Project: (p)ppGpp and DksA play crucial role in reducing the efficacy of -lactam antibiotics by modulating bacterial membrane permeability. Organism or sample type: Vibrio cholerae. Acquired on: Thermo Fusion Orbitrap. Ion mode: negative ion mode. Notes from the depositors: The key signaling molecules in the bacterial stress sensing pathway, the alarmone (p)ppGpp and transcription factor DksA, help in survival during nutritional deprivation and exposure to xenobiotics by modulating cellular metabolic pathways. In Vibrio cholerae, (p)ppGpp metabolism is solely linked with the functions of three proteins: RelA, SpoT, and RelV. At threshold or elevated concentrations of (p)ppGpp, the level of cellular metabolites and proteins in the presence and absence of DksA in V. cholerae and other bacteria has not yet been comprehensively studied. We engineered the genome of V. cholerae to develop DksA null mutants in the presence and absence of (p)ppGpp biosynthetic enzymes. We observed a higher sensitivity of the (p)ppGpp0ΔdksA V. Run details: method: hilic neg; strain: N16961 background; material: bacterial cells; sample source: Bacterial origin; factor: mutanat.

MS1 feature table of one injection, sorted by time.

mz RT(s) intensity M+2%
132.8677 3 2.8e5 -
134.8647 5 1.4e5 -
134.8659 5 8.6e4 -
164.8360 8 7.0e4 -
160.8419 14 2.0e5 101
101.0606 35 6.9e4 -
101.0606 47 6.2e4 -
116.9284 49 2.4e5 -
666.0600 51 7.6e5 9
421.2267 53 1.5e6 4
473.2826 53 1.3e6 4
413.1326 53 1.0e5 -
321.2108 53 9.0e4 -
339.0809 53 7.2e4 -
339.2000 55 1.1e7 4
325.1845 55 9.2e6 4
265.1481 55 9.0e6 5
293.1794 55 2.6e6 4
485.2826 55 1.8e6 5
309.1744 55 8.0e5 -
353.2004 55 3.5e5 7
337.2057 55 2.3e5 -
353.2155 55 2.0e5 -
397.2266 55 1.3e5 -
423.1615 55 1.3e5 -
197.8079 55 1.1e5 -
381.2317 55 9.4e4 -
437.1770 55 9.2e4 -
195.8108 55 9.1e4 -
409.1458 55 7.4e4 -
363.1250 55 5.8e4 -
399.1169 55 5.7e4 -
311.1689 56 4.1e6 4
297.1531 56 1.1e6 4
337.1845 56 6.0e4 -
719.4870 58 9.7e6 10
745.5026 58 2.8e6 22
717.4717 58 2.2e6 -
693.4716 58 1.3e6 -
339.2539 58 3.5e5 -
